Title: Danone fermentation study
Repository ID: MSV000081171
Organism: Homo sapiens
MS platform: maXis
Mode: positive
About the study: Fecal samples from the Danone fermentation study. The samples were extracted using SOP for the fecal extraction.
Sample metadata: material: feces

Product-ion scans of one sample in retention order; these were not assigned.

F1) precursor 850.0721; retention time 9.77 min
BEGIN PEAKS
226.9525[154];
430.9129[64];
511.3434[62];
648.1109[59];
814.8741[78];
826.5712[83];
827.0690[135];
827.5709[132];
846.2103[66];
847.0875[141];
847.2414[78];
847.5955[129];
848.5507[90];
850.0731[999]
END PEAKS

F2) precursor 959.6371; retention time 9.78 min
BEGIN PEAKS
87.0426[46];
226.9482[73];
447.2902[54];
505.3316[58];
621.4172[71];
679.4583[100];
737.5023[48];
795.5428[70];
853.5765[45];
936.6462[42];
937.1406[86];
950.1763[51];
957.6617[65];
959.6418[999]
END PEAKS

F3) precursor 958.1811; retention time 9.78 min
BEGIN PEAKS
226.9510[487];
331.2105[176];
447.2886[250];
505.3282[200];
563.3746[314];
622.4186[219];
679.4626[333];
680.4622[205];
737.4942[300];
795.5436[274];
853.5950[230];
936.6381[248];
937.6343[179];
958.1874[999]
END PEAKS

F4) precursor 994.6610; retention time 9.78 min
BEGIN PEAKS
226.9509[187];
294.9307[36];
337.0979[51];
959.6414[168];
960.1370[175];
960.5549[37];
960.6624[895];
961.1628[999];
961.6675[664];
962.1701[190];
962.6599[75];
990.6767[64];
991.8823[38];
994.6617[61]
END PEAKS

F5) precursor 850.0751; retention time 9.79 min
BEGIN PEAKS
99.1209[38];
226.9490[161];
362.9315[42];
543.3522[51];
814.5475[54];
815.0411[40];
821.5620[48];
826.5568[88];
827.0538[81];
847.0986[52];
847.5596[55];
847.5974[61];
848.5702[48];
850.0807[999]
END PEAKS

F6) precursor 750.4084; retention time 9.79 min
BEGIN PEAKS
226.9492[46];
238.1069[43];
317.0382[66];
331.1394[44];
333.0758[52];
471.1542[44];
693.3476[97];
695.3458[77];
709.3806[999];
710.3810[432];
711.3784[560];
712.3846[116];
747.4864[119];
748.4890[42]
END PEAKS

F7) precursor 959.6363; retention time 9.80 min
BEGIN PEAKS
215.1511[29];
226.9515[87];
505.3289[36];
621.4217[61];
679.4556[42];
737.4957[28];
795.5287[49];
911.6257[30];
936.6382[39];
937.1422[54];
957.1656[48];
957.6595[106];
958.0031[36];
959.6411[999]
END PEAKS

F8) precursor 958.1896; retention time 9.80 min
BEGIN PEAKS
87.0441[224];
117.0900[169];
197.1139[222];
226.9476[263];
505.3401[217];
563.3823[417];
621.4114[375];
679.4560[426];
737.4941[315];
795.5480[296];
854.5797[212];
936.6227[347];
937.1369[539];
958.1912[999]
END PEAKS

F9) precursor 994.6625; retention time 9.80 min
BEGIN PEAKS
158.9651[56];
226.9496[112];
337.1029[52];
362.9209[37];
959.6338[171];
960.1450[124];
960.5553[53];
960.6661[999];
961.1647[979];
961.6715[482];
962.1720[246];
962.6741[138];
990.1719[71];
990.6900[51]
END PEAKS

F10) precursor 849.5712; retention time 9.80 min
BEGIN PEAKS
200.9563[58];
226.9495[149];
337.1055[64];
797.5424[77];
798.0513[58];
815.0463[62];
815.5456[57];
826.5609[164];
828.9248[48];
845.5802[104];
846.0684[53];
846.9519[57];
847.5813[93];
849.5762[999]
END PEAKS

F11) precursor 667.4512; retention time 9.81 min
BEGIN PEAKS
90.9761[38];
158.9638[97];
226.9508[216];
362.9260[93];
430.9155[58];
647.4299[45];
647.7516[47];
648.1090[999];
648.4410[906];
648.7772[561];
649.1074[116];
649.4356[37];
664.4579[44];
667.4540[166]
END PEAKS

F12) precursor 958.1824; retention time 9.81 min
BEGIN PEAKS
226.9535[293];
389.2550[207];
505.3344[308];
621.4218[579];
679.4611[288];
737.5106[322];
795.5370[392];
853.5867[338];
911.6312[177];
936.6244[368];
937.1418[649];
937.6458[412];
938.1180[247];
958.1948[999]
END PEAKS

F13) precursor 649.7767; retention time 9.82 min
BEGIN PEAKS
337.1030[32];
647.4247[43];
647.7579[52];
648.1071[999]
END PEAKS

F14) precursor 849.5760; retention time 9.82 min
BEGIN PEAKS
158.9637[107];
226.9520[130];
362.9228[77];
648.1020[76];
772.5346[72];
777.6083[76];
778.6093[72];
826.5748[76];
827.0905[69];
846.5844[76];
847.1054[174];
847.5318[106];
847.6419[65];
849.5718[999]
END PEAKS

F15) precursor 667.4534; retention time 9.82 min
BEGIN PEAKS
158.9643[62];
226.9507[290];
362.9244[159];
430.9142[89];
498.8961[32];
647.4266[76];
647.7590[58];
648.1095[895];
648.4440[999];
648.7762[465];
649.1019[125];
649.4537[60];
665.9531[98];
667.4557[445]
END PEAKS

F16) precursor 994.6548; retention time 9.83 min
BEGIN PEAKS
226.9509[289];
337.1056[192];
959.6390[438];
960.1373[200];
960.6588[999];
961.0621[51];
961.1710[917];
961.6722[591];
962.1646[237];
962.6741[114];
990.1813[153];
990.6854[185];
991.1980[53];
994.6474[88]
END PEAKS

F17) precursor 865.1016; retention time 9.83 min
BEGIN PEAKS
101.0705[101];
158.9625[104];
226.9489[539];
362.9234[166];
430.9142[90];
841.5583[76];
841.9387[139];
860.9218[86];
860.9584[94];
861.2469[244];
861.5903[175];
861.9106[73];
863.5731[202];
865.1015[999]
END PEAKS

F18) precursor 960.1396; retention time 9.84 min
BEGIN PEAKS
226.9517[21];
505.3377[17];
563.3797[20];
679.4486[23];
737.5047[18];
911.6407[17];
936.6380[72];
937.1477[62];
937.6365[49];
938.1381[29];
957.1600[63];
957.6633[61];
958.1730[110];
960.1429[999]
END PEAKS

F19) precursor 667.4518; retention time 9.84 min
BEGIN PEAKS
158.9640[220];
226.9517[305];
311.2933[105];
362.9285[186];
430.9106[55];
647.4278[88];
647.7608[67];
648.1060[923];
648.4440[619];
648.7758[551];
649.1156[103];
649.4346[56];
665.8026[42];
667.4533[999]
END PEAKS

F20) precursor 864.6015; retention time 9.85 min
BEGIN PEAKS
158.9643[102];
216.9242[120];
226.9503[393];
420.8749[94];
430.9144[160];
842.2448[102];
860.5837[292];
860.9160[310];
861.2559[232];
861.6005[134];
861.6786[112];
862.1271[179];
862.6193[91];
864.6000[999]
END PEAKS

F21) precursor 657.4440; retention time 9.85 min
BEGIN PEAKS
147.0009[80];
197.1134[82];
216.9228[115];
233.1712[129];
252.9651[98];
272.1769[122];
316.2074[78];
362.9254[124];
555.3792[111];
643.7898[107];
653.7629[102];
654.4341[169];
654.9204[95];
657.4378[999]
END PEAKS

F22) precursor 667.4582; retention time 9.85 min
BEGIN PEAKS
158.9647[58];
226.9525[270];
362.9229[157];
430.9152[87];
647.7614[65];
648.0259[34];
648.1108[617];
648.4483[503];
648.7783[383];
649.1128[96];
664.4647[42];
665.4639[38];
665.9569[90];
667.4561[999]
END PEAKS

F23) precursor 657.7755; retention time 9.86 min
BEGIN PEAKS
81.0320[124];
87.0429[124];
117.0980[137];
175.1342[167];
184.8878[132];
216.9238[127];
226.9494[164];
320.8651[164];
352.8951[149];
654.4390[157];
654.9276[189];
655.7886[142];
655.8390[134];
657.7734[999]
END PEAKS

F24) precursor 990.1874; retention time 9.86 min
BEGIN PEAKS
158.9638[48];
226.9553[137];
838.6410[49];
959.6458[154];
960.1432[252];
960.6680[607];
961.0816[73];
961.1613[399];
961.6652[143];
962.1593[54];
987.7082[80];
988.2101[58];
988.6752[544];
990.1922[999]
END PEAKS

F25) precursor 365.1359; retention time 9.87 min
BEGIN PEAKS
90.9760[124];
158.9646[95];
159.9651[7];
162.9933[8];
184.8870[19];
226.9512[117];
227.9594[8];
243.0930[8];
267.9901[9];
349.3036[12];
363.1736[20];
363.2066[9];
363.2424[17];
365.1367[999]
END PEAKS

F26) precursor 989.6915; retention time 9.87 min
BEGIN PEAKS
226.9546[62];
275.1346[25];
337.1172[31];
365.1547[24];
951.6584[34];
959.6400[207];
960.1508[122];
960.6589[302];
961.1654[140];
961.6740[51];
985.6807[26];
986.6981[48];
987.7206[31];
989.6863[999]
END PEAKS

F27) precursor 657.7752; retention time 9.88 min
BEGIN PEAKS
115.0674[55];
226.9514[123];
247.8320[52];
253.8790[56];
267.1853[56];
320.8602[70];
352.9049[65];
409.2740[64];
417.2503[56];
438.2897[55];
553.3669[62];
654.4464[69];
655.4134[51];
657.7792[999]
END PEAKS

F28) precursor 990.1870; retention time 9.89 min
BEGIN PEAKS
226.9526[118];
498.9052[27];
737.4966[40];
936.6494[28];
959.6511[147];
960.1486[101];
960.5755[27];
960.6621[104];
961.1628[110];
961.6716[93];
987.7324[52];
988.5941[34];
988.6787[444];
990.1915[999]
END PEAKS

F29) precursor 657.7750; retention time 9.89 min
BEGIN PEAKS
81.0312[55];
90.9770[48];
101.0939[40];
158.9666[51];
226.9507[76];
244.1678[36];
301.2100[38];
420.8743[42];
445.2761[50];
487.3317[41];
496.3448[40];
525.2401[37];
642.7716[46];
657.7741[999]
END PEAKS

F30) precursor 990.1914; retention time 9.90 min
BEGIN PEAKS
158.9643[29];
226.9484[62];
430.9181[20];
959.6445[77];
960.1482[54];
960.6509[96];
961.1708[74];
961.6845[41];
962.1576[20];
987.2036[55];
987.7175[77];
988.2060[21];
988.6771[422];
990.1882[999]
END PEAKS

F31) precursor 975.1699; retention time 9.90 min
BEGIN PEAKS
158.9644[144];
226.9507[347];
362.9290[119];
363.9235[61];
430.9124[161];
566.8817[54];
838.6307[229];
951.6748[61];
952.1658[96];
952.6592[58];
972.6907[51];
972.7388[56];
973.6667[134];
975.1651[999]
END PEAKS

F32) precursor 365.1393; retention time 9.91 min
BEGIN PEAKS
90.9771[118];
129.9877[8];
158.9637[123];
162.0460[6];
226.9085[7];
226.9508[95];
227.9544[11];
228.9629[8];
229.0166[11];
251.7943[7];
361.4151[8];
363.1672[8];
363.2482[20];
365.1346[999]
END PEAKS

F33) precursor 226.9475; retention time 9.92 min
BEGIN PEAKS
90.9766[999];
158.9642[334]
END PEAKS

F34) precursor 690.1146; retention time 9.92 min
BEGIN PEAKS
226.9501[135];
666.7802[120];
667.1132[291];
667.4544[921];
667.7908[999];
668.1284[881];
668.4574[276];
668.7811[102];
668.8121[142];
686.4479[93];
686.7841[80];
687.1356[131];
687.4201[93];
687.4891[106]
END PEAKS

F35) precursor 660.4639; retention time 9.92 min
BEGIN PEAKS
81.0289[67];
101.0971[59];
175.1333[71];
186.1239[61];
226.9472[67];
248.1607[59];
272.1819[49];
380.2420[51];
657.4431[999];
657.7755[846];
658.1066[820];
658.4422[320];
658.7758[80];
660.4595[53]
END PEAKS

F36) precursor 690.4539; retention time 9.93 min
BEGIN PEAKS
216.9138[55];
226.9516[109];
666.7886[157];
667.1151[216];
667.4537[999];
667.7893[941];
668.1220[594];
668.4584[280];
668.7869[137];
669.1271[42];
672.4430[40];
686.8003[72];
687.1295[55];
688.4476[40]
END PEAKS

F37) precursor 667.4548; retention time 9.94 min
BEGIN PEAKS
81.0313[8];
99.0802[9];
117.0920[8];
158.9646[9];
186.1235[7];
226.9530[23];
247.8234[7];
267.1793[8];
362.9237[12];
430.9114[14];
447.2929[10];
505.3327[8];
665.8022[9];
667.4566[999]
END PEAKS

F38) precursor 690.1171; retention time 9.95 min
BEGIN PEAKS
226.9516[38];
666.7838[134];
667.1169[135];
667.4566[794];
667.7924[999];
668.1288[738];
668.3641[34];
668.4598[321];
668.7916[101];
669.1182[52];
686.4372[56];
686.7969[55];
687.4418[48]
END PEAKS

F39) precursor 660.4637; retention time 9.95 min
BEGIN PEAKS
233.1727[146];
244.1686[81];
247.8323[146];
267.1729[102];
409.2668[81];
409.7666[81];
447.2921[94];
467.3145[130];
563.3820[80];
657.4391[947];
657.7773[999];
658.1088[649];
658.4438[266];
658.7789[153]
END PEAKS

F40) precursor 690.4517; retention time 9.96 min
BEGIN PEAKS
216.9260[34];
662.2433[31];
666.7807[102];
667.1158[82];
667.4540[974];
667.7903[999];
668.1228[710];
668.4590[257];
668.7628[49];
668.7999[105];
669.1252[86];
687.1337[31];
687.4403[36]
END PEAKS

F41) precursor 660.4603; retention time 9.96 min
BEGIN PEAKS
117.0903[221];
186.1251[237];
267.1725[197];
273.1809[171];
380.2438[140];
389.2512[219];
438.2915[254];
447.2948[185];
467.3041[161];
657.4393[999];
657.7766[999];
658.1082[768];
658.4453[368];
658.7795[147]
END PEAKS

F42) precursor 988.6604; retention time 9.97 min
BEGIN PEAKS
99.0800[51];
226.9507[56];
255.1578[36];
389.2528[43];
506.3437[29];
679.4495[50];
795.5393[54];
853.5855[75];
965.6570[54];
966.1620[41];
981.5882[30];
986.1873[129];
986.6684[59];
988.6684[999]
END PEAKS

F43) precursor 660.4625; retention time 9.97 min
BEGIN PEAKS
247.8300[260];
267.1757[160];
389.2493[173];
409.2686[191];
438.2921[278];
447.2941[193];
467.3117[269];
496.3289[154];
525.3592[138];
657.4360[720];
657.7722[999];
658.1075[711];
658.4421[289];
658.7775[178]
END PEAKS

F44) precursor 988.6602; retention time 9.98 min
BEGIN PEAKS
87.0446[54];
226.9543[46];
362.9265[42];
621.4266[51];
679.4615[62];
737.5081[81];
795.5447[43];
853.5917[42];
965.6463[93];
966.1658[109];
966.6489[61];
986.1653[75];
986.6808[105];
988.6627[999]
END PEAKS

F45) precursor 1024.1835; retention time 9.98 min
BEGIN PEAKS
158.9594[76];
216.9218[62];
226.9496[149];
274.1855[44];
365.1360[145];
988.6659[184];
989.1633[317];
989.2828[69];
989.6884[994];
990.1885[999];
990.6908[592];
991.1874[229];
991.6835[80];
1024.1882[99]
END PEAKS

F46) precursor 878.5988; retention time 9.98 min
BEGIN PEAKS
226.9518[277];
336.9242[101];
706.0389[69];
820.0140[69];
843.5583[82];
856.0955[78];
857.0974[98];
860.2456[137];
871.1999[68];
874.0870[114];
874.5999[88];
876.1193[93];
876.2348[128];
878.5952[999]
END PEAKS

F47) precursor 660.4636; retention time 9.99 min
BEGIN PEAKS
99.0796[210];
117.0905[217];
186.1243[190];
247.8311[408];
267.1779[283];
409.2804[216];
438.2929[216];
447.2953[247];
467.3093[287];
496.3338[212];
657.4421[847];
657.7730[999];
658.1129[613];
658.4488[260]
END PEAKS

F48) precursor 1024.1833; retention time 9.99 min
BEGIN PEAKS
158.9614[42];
226.9502[212];
365.1355[62];
430.9153[70];
988.6803[178];
989.1627[273];
989.5787[45];
989.6864[943];
990.1946[999];
990.6884[644];
991.1977[403];
991.7059[100];
992.1956[52];
1024.1932[80]
END PEAKS

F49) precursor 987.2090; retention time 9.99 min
BEGIN PEAKS
226.9484[232];
447.2931[248];
498.9005[155];
563.3819[197];
621.4238[264];
679.4715[225];
680.4612[134];
795.5464[267];
853.5764[153];
911.6331[169];
965.6627[167];
966.1661[292];
983.7012[178];
987.2126[999]
END PEAKS

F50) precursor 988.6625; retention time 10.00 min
BEGIN PEAKS
87.0437[43];
226.9493[66];
447.2987[26];
679.4553[35];
737.5073[27];
795.5445[26];
853.6055[29];
965.6721[65];
966.1611[54];
966.6693[36];
967.1769[32];
986.1975[81];
986.6899[66];
988.6664[999]
END PEAKS

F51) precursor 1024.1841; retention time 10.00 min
BEGIN PEAKS
226.9517[194];
362.9256[57];
365.1352[121];
430.9119[61];
988.6578[315];
989.1641[223];
989.6881[999];
989.9366[56];
990.1877[962];
990.6976[539];
991.1874[285];
991.7015[84];
992.2203[59];
1024.1877[84]
END PEAKS

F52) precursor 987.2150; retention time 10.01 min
BEGIN PEAKS
87.0444[400];
117.0929[321];
158.9671[310];
226.9532[606];
563.3816[960];
621.4255[500];
679.4663[421];
738.5185[278];
795.5362[410];
965.6630[820];
966.1660[739];
966.6694[581];
970.6940[264];
987.2144[999]
END PEAKS

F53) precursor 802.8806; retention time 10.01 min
BEGIN PEAKS
158.9643[263];
226.9526[999];
362.9250[294];
430.9158[296];
498.8897[124];
667.4522[108];
783.5430[471];
783.8883[540];
784.2124[296];
784.5466[356];
800.5105[110];
800.8872[128];
801.2209[172];
802.8807[956]
END PEAKS

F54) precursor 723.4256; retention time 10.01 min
BEGIN PEAKS
158.9662[150];
216.9351[130];
226.9481[258];
667.4534[771];
667.7980[999];
668.1306[689];
668.4584[559];
668.8007[266];
669.1312[134];
685.4460[420];
720.1331[180];
720.4655[156];
720.6038[354];
721.5151[170]
END PEAKS

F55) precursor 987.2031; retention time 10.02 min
BEGIN PEAKS
87.0438[109];
200.9502[114];
226.9489[252];
447.2879[110];
505.3480[114];
621.4257[144];
679.4630[140];
737.5048[140];
853.5771[116];
965.6603[224];
966.1646[357];
966.6553[154];
967.1603[120];
987.2118[999]
END PEAKS

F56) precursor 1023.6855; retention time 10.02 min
BEGIN PEAKS
226.9505[139];
362.9266[62];
365.1281[43];
988.6735[284];
989.0923[72];
989.1677[304];
989.6890[999];
990.1050[64];
990.1877[866];
990.6922[402];
990.8190[40];
991.1985[209];
991.6944[107];
1023.6747[99]
END PEAKS

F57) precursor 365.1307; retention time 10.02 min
BEGIN PEAKS
90.9771[148];
105.0336[9];
129.9810[8];
158.9646[143];
159.9683[13];
161.0175[14];
184.8891[15];
226.9495[130];
227.9555[9];
322.9688[9];
349.2592[8];
358.9994[8];
363.2390[21];
365.1360[999]
END PEAKS

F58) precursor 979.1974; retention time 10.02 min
BEGIN PEAKS
99.0793[327];
158.9644[199];
226.9486[580];
273.1898[207];
447.2925[235];
505.3454[233];
563.3771[273];
795.5425[253];
853.5828[235];
974.6715[598];
975.1745[999];
975.6678[613];
976.1591[289];
977.6855[271]
END PEAKS

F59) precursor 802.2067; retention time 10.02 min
BEGIN PEAKS
158.9641[265];
226.9545[750];
362.9287[235];
430.9095[206];
431.9175[103];
498.8982[225];
566.8908[138];
667.4526[107];
783.5443[595];
783.8712[554];
784.2214[366];
784.5437[320];
800.5727[154];
802.2090[999]
END PEAKS

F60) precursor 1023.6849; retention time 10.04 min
BEGIN PEAKS
226.9527[212];
362.9330[45];
365.1389[46];
430.9166[53];
988.6644[388];
989.1630[255];
989.6898[999];
990.0398[43];
990.1928[972];
990.6896[438];
991.1956[211];
991.7206[52];
1019.7153[62];
1023.6796[99]
END PEAKS

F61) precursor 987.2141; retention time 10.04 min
BEGIN PEAKS
226.9534[681];
447.3005[272];
563.3820[245];
621.4192[237];
735.4877[327];
737.5134[449];
795.5440[436];
853.5790[327];
911.6279[267];
960.1560[245];
965.6698[694];
966.1750[495];
966.6726[240];
987.2108[999]
END PEAKS

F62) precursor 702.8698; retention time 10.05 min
BEGIN PEAKS
90.9736[83];
158.9644[365];
226.9499[999];
362.9309[195];
365.1376[140];
430.9152[465];
498.9002[169];
566.9015[146];
677.1134[78];
698.9697[125];
699.4699[410];
699.9628[135];
700.8000[211];
701.1208[112]
END PEAKS

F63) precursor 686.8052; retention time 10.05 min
BEGIN PEAKS
226.9524[44];
666.7766[48];
667.1032[36];
667.4582[999];
667.7899[694];
668.1252[379];
668.4615[162];
668.7994[65];
686.8039[191]
END PEAKS

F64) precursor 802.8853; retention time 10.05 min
BEGIN PEAKS
158.9654[280];
184.8926[85];
226.9520[599];
362.9212[122];
430.9114[149];
498.9036[243];
668.1224[109];
783.5397[340];
783.8703[255];
784.2090[217];
784.5502[131];
785.2128[69];
799.6000[69];
802.8743[999]
END PEAKS

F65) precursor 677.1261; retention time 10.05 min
BEGIN PEAKS
185.1220[57];
226.9505[187];
337.1045[346];
338.1068[71];
365.0915[83];
365.1367[999];
366.1449[134];
430.9321[59];
472.9172[58];
631.4177[62];
673.4544[55];
675.4500[146];
675.5235[84];
677.1196[383]
END PEAKS

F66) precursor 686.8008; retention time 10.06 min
BEGIN PEAKS
226.9566[66];
243.9406[34];
666.7672[89];
667.1157[52];
667.3906[50];
667.4565[999];
667.7911[903];
668.1238[433];
668.4609[246];
668.7853[44];
683.4452[36];
684.1393[33];
684.4769[41];
686.8032[522]
END PEAKS

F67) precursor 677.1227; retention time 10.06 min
BEGIN PEAKS
90.9750[92];
226.9520[155];
270.9827[65];
337.1049[628];
338.1118[174];
362.3059[72];
365.1357[999];
366.1368[232];
631.4092[188];
673.4509[80];
674.5963[64];
675.4391[250];
675.5295[68];
677.1195[613]
END PEAKS

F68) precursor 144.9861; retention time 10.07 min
BEGIN PEAKS
121.9657[999];
131.9610[126]
END PEAKS

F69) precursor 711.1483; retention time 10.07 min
BEGIN PEAKS
337.1053[192];
365.1320[598];
389.2562[198];
667.4527[739];
667.7865[894];
668.1218[431];
668.4608[201];
686.1329[287];
686.4531[235];
686.7994[322];
687.1361[262];
687.4722[253];
707.4594[253];
711.1394[999]
END PEAKS

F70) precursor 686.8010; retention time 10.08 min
BEGIN PEAKS
226.9497[75];
666.7693[73];
667.1130[102];
667.4558[999];
667.6857[35];
667.7909[912];
668.1258[585];
668.4617[239];
668.7959[103];
684.4384[33];
686.8036[520]
END PEAKS

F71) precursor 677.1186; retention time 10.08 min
BEGIN PEAKS
81.0308[56];
175.1345[61];
226.9521[172];
337.1024[448];
338.1096[103];
365.1368[735];
366.1429[137];
469.9251[59];
472.8934[55];
631.4038[120];
673.4443[85];
674.4545[61];
675.4502[195];
677.1226[999]
END PEAKS

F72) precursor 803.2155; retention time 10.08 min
BEGIN PEAKS
158.9646[150];
226.9517[660];
362.9305[108];
430.9155[266];
498.8974[273];
667.4510[121];
783.5410[310];
783.8801[294];
784.1992[284];
784.5550[202];
800.8909[131];
801.2245[150];
801.5759[211];
803.2204[999]
END PEAKS

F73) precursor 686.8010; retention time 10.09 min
BEGIN PEAKS
175.1341[35];
226.9494[36];
311.9356[34];
666.2114[34];
666.7722[42];
667.1052[77];
667.4572[813];
667.7921[994];
668.1228[425];
668.4604[114];
668.7896[92];
683.4491[49];
684.4655[56];
686.8040[999]
END PEAKS

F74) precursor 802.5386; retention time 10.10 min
BEGIN PEAKS
158.9645[305];
226.9502[999];
345.2318[80];
356.2222[69];
362.9272[340];
430.9088[246];
498.8997[227];
566.8958[114];
783.5403[102];
783.8783[152];
784.2069[189];
784.5301[93];
800.8896[126];
802.5439[852]
END PEAKS

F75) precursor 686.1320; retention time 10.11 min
BEGIN PEAKS
90.9777[39];
226.9520[59];
467.3119[45];
661.7891[38];
666.7097[45];
666.7681[72];
667.4564[720];
667.7930[764];
668.1238[339];
668.4611[144];
677.1212[40];
683.4190[36];
684.4609[40];
686.1350[999]
END PEAKS

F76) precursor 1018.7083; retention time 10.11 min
BEGIN PEAKS
200.9460[53];
226.9510[200];
447.8995[39];
988.6582[76];
988.7122[43];
989.1692[40];
989.6919[232];
990.1926[246];
990.6889[135];
991.2003[81];
1015.6913[49];
1016.1953[82];
1016.7331[50];
1018.7096[999]
END PEAKS

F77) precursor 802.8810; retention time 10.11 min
BEGIN PEAKS
158.9637[191];
226.9527[611];
362.9238[119];
430.9141[232];
498.9014[221];
783.5448[212];
783.8737[162];
784.2064[138];
799.6281[87];
800.5503[103];
800.9077[136];
801.0419[107];
801.2178[117];
802.8889[999]
END PEAKS

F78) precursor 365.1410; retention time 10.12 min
BEGIN PEAKS
90.9764[106];
91.9806[11];
158.9631[112];
163.0024[12];
176.9760[8];
226.9514[170];
227.9552[25];
243.1017[23];
249.1693[9];
305.2534[9];
349.9949[11];
363.2107[11];
363.2457[24];
365.1358[999]
END PEAKS

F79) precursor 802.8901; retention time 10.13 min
BEGIN PEAKS
101.0703[58];
158.9655[113];
226.9517[574];
362.9280[130];
430.9136[164];
498.9081[175];
783.5430[81];
783.8756[161];
784.2067[73];
784.5428[84];
799.5270[85];
799.6209[98];
801.2142[114];
802.8826[999]
END PEAKS

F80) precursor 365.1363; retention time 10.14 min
BEGIN PEAKS
84.0322[6];
90.9767[116];
91.9814[7];
137.8538[6];
158.9641[111];
174.1861[9];
184.8879[9];
226.9497[118];
243.0999[11];
325.2267[7];
363.1768[8];
363.2120[10];
363.2466[13];
365.1361[999]
END PEAKS

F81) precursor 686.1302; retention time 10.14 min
BEGIN PEAKS
115.0757[45];
117.0925[37];
158.9598[41];
226.9509[80];
379.9127[32];
447.9027[40];
621.4219[43];
667.0944[32];
667.4540[217];
667.7950[172];
668.1227[126];
668.4644[54];
671.4537[37];
686.1304[999]
END PEAKS

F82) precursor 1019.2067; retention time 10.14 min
BEGIN PEAKS
217.0798[29];
226.9543[64];
930.6104[28];
982.1608[29];
988.6655[52];
989.1758[66];
989.6943[83];
990.1894[97];
990.7033[69];
1016.2224[28];
1016.7098[30];
1016.7560[44];
1017.6819[531];
1019.2051[999]
END PEAKS

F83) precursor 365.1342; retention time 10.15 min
BEGIN PEAKS
90.9758[121];
158.9634[95];
159.9652[7];
160.9688[11];
163.0022[17];
223.0823[7];
226.9510[109];
227.9553[23];
228.9646[10];
237.1888[8];
243.1053[13];
298.9751[10];
363.2456[23];
365.1351[999]
END PEAKS

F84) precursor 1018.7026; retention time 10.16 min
BEGIN PEAKS
158.9613[17];
216.9209[25];
226.9514[97];
430.9138[18];
447.9017[20];
989.1401[22];
989.6894[61];
990.1845[55];
994.6978[38];
995.1926[32];
1015.7139[42];
1016.2159[34];
1016.7706[22];
1018.7040[999]
END PEAKS

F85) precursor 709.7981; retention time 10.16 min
BEGIN PEAKS
200.9543[71];
226.9528[138];
337.1002[91];
365.1365[369];
366.1407[104];
667.7914[77];
686.1241[401];
686.4640[228];
686.8007[999];
687.1390[928];
687.4697[352];
687.8034[271];
706.1336[218];
707.4843[201]
END PEAKS

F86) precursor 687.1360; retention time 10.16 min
BEGIN PEAKS
117.0917[12];
215.1471[8];
226.9501[10];
233.1742[8];
621.4193[8];
667.4596[34];
667.7902[29];
668.1240[18];
679.4699[8];
683.4419[9];
684.4916[11];
685.1470[16];
685.4368[112];
687.1367[999]
END PEAKS

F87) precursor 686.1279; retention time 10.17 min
BEGIN PEAKS
101.1019[34];
186.1236[33];
226.9524[52];
351.2286[39];
363.9272[45];
387.2382[37];
487.3237[37];
619.4062[34];
621.4045[36];
667.4498[59];
667.7953[45];
668.1221[77];
684.4562[44];
686.1254[999]
END PEAKS

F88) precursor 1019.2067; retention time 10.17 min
BEGIN PEAKS
158.9627[15];
226.9520[42];
989.1622[23];
989.6846[21];
994.6848[30];
995.1783[22];
995.6848[23];
1015.2111[23];
1015.7073[20];
1016.2372[22];
1016.7458[34];
1017.2639[19];
1017.6931[383];
1019.2073[999]
END PEAKS

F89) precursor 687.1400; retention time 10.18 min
BEGIN PEAKS
99.0830[7];
186.1222[8];
197.1203[8];
438.2931[7];
447.2943[9];
563.3764[7];
667.4566[15];
667.7951[10];
668.1300[13];
679.4712[12];
684.8112[9];
685.1541[14];
685.4390[58];
687.1404[999]
END PEAKS

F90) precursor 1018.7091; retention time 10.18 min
BEGIN PEAKS
226.9538[39];
362.9257[16];
387.2381[14];
989.1414[19];
989.1912[24];
989.6774[27];
990.2341[18];
994.7034[23];
995.1774[37];
1015.2046[32];
1015.7013[28];
1016.2272[36];
1016.7507[38];
1018.7088[999]
END PEAKS

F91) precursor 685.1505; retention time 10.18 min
BEGIN PEAKS
87.0431[478];
99.0813[421];
158.9663[440];
175.1308[436];
215.1486[383];
226.9501[379];
344.9041[450];
380.2468[374];
409.2685[398];
503.3178[374];
621.4153[540];
667.4559[459];
679.4615[999];
683.4571[416]
END PEAKS
